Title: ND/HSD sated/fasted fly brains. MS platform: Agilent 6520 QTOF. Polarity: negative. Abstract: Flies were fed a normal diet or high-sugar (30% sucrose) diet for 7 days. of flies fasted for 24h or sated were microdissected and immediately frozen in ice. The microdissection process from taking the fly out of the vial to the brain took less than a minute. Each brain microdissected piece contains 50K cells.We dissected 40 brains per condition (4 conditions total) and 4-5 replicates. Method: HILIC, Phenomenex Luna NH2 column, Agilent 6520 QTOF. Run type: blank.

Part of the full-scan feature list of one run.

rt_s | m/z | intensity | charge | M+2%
1434 | 212.915 | 1.4e3 | - | -
1435 | 358.880 | 1.9e3 | - | -
1438 | 194.939 | 4.0e3 | - | -
1440 | 192.903 | 2.8e3 | - | -
1441 | 214.914 | 3.1e3 | - | -
1441 | 637.785 | 1.5e3 | - | -
1443 | 441.872 | 2.4e3 | - | -
1443 | 490.801 | 2.0e3 | - | -
1443 | 176.933 | 1.4e3 | - | -
1443 | 285.047 | 1.3e3 | - | -
1444 | 612.785 | 1.9e3 | - | -
1445 | 442.869 | 1.8e3 | - | -
1446 | 260.919 | 2.0e3 | - | -
1447 | 132.936 | 3.0e3 | - | -
1447 | 374.853 | 1.6e3 | - | -
1447 | 254.906 | 1.6e3 | - | -
1449 | 210.920 | 5.2e3 | - | -
1449 | 192.901 | 2.1e3 | - | -
1452 | 270.881 | 3.7e3 | - | -
1452 | 212.914 | 1.3e3 | - | -
1453 | 339.896 | 1.6e3 | - | -
1453 | 379.908 | 1.4e3 | - | -
1454 | 655.794 | 1.5e3 | - | -
1456 | 311.903 | 2.3e3 | - | -
1456 | 272.883 | 1.3e3 | - | -
1460 | 260.920 | 2.0e3 | - | -
1465 | 682.790 | 2.1e3 | - | -
1465 | 560.806 | 1.7e3 | - | -
1466 | 114.926 | 1.4e3 | - | -
1468 | 455.835 | 2.2e3 | - | -
1469 | 380.905 | 2.6e3 | - | -
1470 | 415.874 | 2.4e3 | - | -
1470 | 276.931 | 1.3e3 | - | -
1472 | 254.906 | 2.0e3 | - | -
1473 | 274.881 | 4.4e3 | - | -
1474 | 259.921 | 3.0e3 | - | -
1474 | 622.822 | 1.6e3 | - | -
1476 | 285.047 | 1.4e3 | - | -
1477 | 413.860 | 2.0e3 | - | -
1477 | 272.881 | 1.3e3 | - | -
1482 | 196.907 | 1.8e3 | - | -
1482 | 253.020 | 1.4e3 | - | -
1483 | 413.852 | 1.7e3 | - | -
1487 | 176.934 | 1.4e3 | - | -
1492 | 413.858 | 2.1e3 | - | -
1492 | 150.941 | 1.4e3 | - | -
1494 | 330.909 | 1.6e3 | - | -
1496 | 132.936 | 2.4e3 | - | -
1496 | 416.873 | 1.9e3 | - | -
1497 | 196.904 | 1.6e3 | - | -
1502 | 374.856 | 1.3e3 | - | -
1504 | 577.819 | 3.4e3 | - | -
1506 | 596.823 | 1.6e3 | - | -
1506 | 700.797 | 1.6e3 | - | -
1507 | 354.855 | 1.8e3 | - | -
1509 | 596.815 | 1.9e3 | 1 | -
1510 | 314.894 | 1.4e3 | - | -
1513 | 260.919 | 2.0e3 | - | -
1514 | 176.930 | 1.3e3 | - | -
1517 | 212.912 | 1.6e3 | - | -
1518 | 760.767 | 1.8e3 | - | -
1524 | 413.862 | 2.0e3 | - | -
1525 | 490.801 | 2.1e3 | - | -
1527 | 196.907 | 1.9e3 | - | -
1528 | 596.815 | 1.9e3 | - | -
1530 | 212.915 | 1.5e3 | - | -
1532 | 330.847 | 1.4e3 | - | -
1533 | 254.907 | 1.9e3 | - | -
1536 | 254.904 | 1.8e3 | - | -
1536 | 374.852 | 1.6e3 | - | -
1537 | 594.776 | 2.6e3 | - | -
1539 | 186.974 | 2.3e3 | - | -
1539 | 285.051 | 1.3e3 | - | -
1541 | 413.872 | 2.2e3 | - | -
1545 | 330.907 | 1.6e3 | - | -
1546 | 314.894 | 1.5e3 | - | -
1548 | 374.854 | 1.4e3 | - | -
1549 | 254.904 | 1.5e3 | - | -
1553 | 254.906 | 1.8e3 | - | -
1555 | 622.823 | 1.3e3 | - | -
1557 | 537.806 | 1.4e3 | - | -
1562 | 314.892 | 1.3e3 | - | -
1565 | 354.859 | 1.6e3 | - | -
1565 | 734.769 | 1.4e3 | - | -
1568 | 413.864 | 2.1e3 | - | -
1568 | 252.922 | 1.4e3 | - | -
1571 | 138.936 | 2.1e3 | - | -
1577 | 212.914 | 1.5e3 | - | -
1580 | 311.905 | 2.2e3 | - | -
1581 | 413.858 | 2.1e3 | - | -
1583 | 638.783 | 2.7e3 | - | -
1586 | 595.792 | 1.3e3 | - | -
1592 | 379.909 | 1.4e3 | - | -
1594 | 136.937 | 1.7e4 | - | -
1594 | 257.925 | 4.0e3 | - | -
1595 | 534.809 | 9.2e3 | - | -
1595 | 554.816 | 1.5e3 | - | -
1595 | 176.933 | 1.4e3 | - | -
1596 | 173.958 | 1.1e4 | - | -
1597 | 154.947 | 6.8e4 | - | -
1597 | 413.875 | 2.2e3 | - | -
1598 | 288.908 | 2.4e3 | - | -
1598 | 196.905 | 1.8e3 | - | -
1599 | 137.937 | 2.2e3 | - | -
1599 | 254.907 | 1.7e3 | - | -
1600 | 172.958 | 1.0e5 | - | -
1600 | 552.818 | 3.4e3 | - | -
1600 | 192.903 | 2.7e3 | - | -
1600 | 330.847 | 1.3e3 | - | -
1601 | 155.947 | 8.1e3 | - | -
1601 | 156.946 | 6.0e3 | - | -
1601 | 330.910 | 2.0e3 | - | -
1601 | 138.936 | 1.8e3 | - | -
1603 | 260.921 | 1.8e3 | - | -
1607 | 259.923 | 2.5e3 | - | -
1607 | 413.824 | 2.0e3 | - | -
1610 | 364.890 | 1.4e3 | - | -
1611 | 374.854 | 1.4e3 | - | -
1612 | 371.868 | 1.9e3 | - | -
1613 | 354.856 | 1.8e3 | - | -
1613 | 655.794 | 1.5e3 | - | -
1616 | 196.906 | 2.0e3 | - | -
1618 | 399.863 | 1.8e3 | - | -
1618 | 254.906 | 1.5e3 | - | -
1619 | 578.816 | 7.1e3 | - | -
1619 | 637.785 | 1.5e3 | - | -
1620 | 233.924 | 5.6e3 | - | -
1621 | 430.834 | 3.2e3 | - | -
1622 | 535.808 | 4.1e3 | - | -
1622 | 656.792 | 3.0e3 | 1 | -
1622 | 442.868 | 1.7e3 | - | -
1622 | 639.783 | 1.6e3 | - | -
1622 | 314.898 | 1.6e3 | - | -
1622 | 379.909 | 1.4e3 | - | -
1622 | 622.820 | 1.4e3 | 1 | -
1623 | 232.925 | 3.1e4 | - | -
1623 | 258.921 | 1.4e4 | - | -
1623 | 338.896 | 9.0e3 | - | -
1624 | 518.849 | 8.4e3 | - | -
1624 | 439.875 | 3.5e3 | - | -
1624 | 490.801 | 1.9e3 | - | -
1625 | 353.858 | 2.0e3 | - | -
1625 | 622.823 | 1.7e3 | - | -
1626 | 225.011 | 6.4e3 | 2 | -
1626 | 579.816 | 3.4e3 | - | -
1626 | 580.814 | 2.7e3 | - | -
1626 | 520.847 | 2.5e3 | - | -
1627 | 440.872 | 7.6e3 | - | -
1627 | 499.842 | 2.2e3 | - | -
1627 | 682.790 | 2.0e3 | 1 | 40
1628 | 292.891 | 2.8e4 | - | -
1628 | 310.902 | 1.2e4 | - | -
1628 | 370.868 | 7.1e3 | - | -
1628 | 352.858 | 6.9e3 | - | -
1628 | 500.839 | 4.7e3 | - | -
1628 | 259.921 | 2.9e3 | - | -
1629 | 293.891 | 6.0e3 | - | -
1629 | 380.906 | 2.9e3 | 1 | -
1629 | 275.881 | 1.4e3 | - | -
1630 | 274.881 | 5.7e3 | - | -
1631 | 337.898 | 1.3e4 | - | -
1631 | 441.872 | 2.6e3 | - | -
1631 | 314.024 | 2.5e3 | 2 | -
1631 | 312.984 | 1.3e3 | - | -
1633 | 294.889 | 5.1e3 | - | -
1636 | 194.938 | 2.3e3 | - | -
1636 | 339.896 | 1.9e3 | - | -
1637 | 311.903 | 3.0e3 | - | -
1637 | 196.902 | 1.8e3 | - | -
1638 | 235.181 | 1.7e3 | - | -
1638 | 314.902 | 1.3e3 | - | -
1639 | 186.974 | 2.2e3 | - | -
1639 | 442.870 | 1.9e3 | - | -
1641 | 253.020 | 1.4e3 | - | -
1642 | 596.816 | 2.1e3 | - | -
1643 | 416.873 | 2.1e3 | - | -
1643 | 312.982 | 1.3e3 | - | -
1644 | 396.865 | 3.4e4 | 1 | 21
1644 | 474.842 | 2.5e4 | - | -
1644 | 335.902 | 1.3e4 | - | -
1644 | 456.831 | 8.7e3 | 1 | -
1644 | 312.902 | 4.3e3 | - | -
1644 | 318.888 | 3.6e3 | - | -
1644 | 212.915 | 1.4e3 | - | -
1644 | 502.837 | 1.3e3 | - | -
1645 | 336.898 | 5.0e4 | - | -
1645 | 248.972 | 1.6e4 | - | -
1645 | 286.912 | 7.2e3 | - | -
1645 | 473.845 | 6.3e3 | - | -
1645 | 501.839 | 1.9e3 | - | -
1645 | 138.936 | 1.8e3 | - | -
1645 | 281.248 | 1.8e3 | 1 | -
1645 | 291.085 | 1.5e3 | - | -
1646 | 553.814 | 1.5e3 | - | -
1647 | 415.874 | 3.2e3 | - | -
1647 | 413.858 | 2.5e3 | - | -
1647 | 353.854 | 1.6e3 | - | -
1647 | 595.793 | 1.3e3 | - | -
1648 | 253.018 | 1.4e3 | - | -
1649 | 517.851 | 3.7e3 | - | -
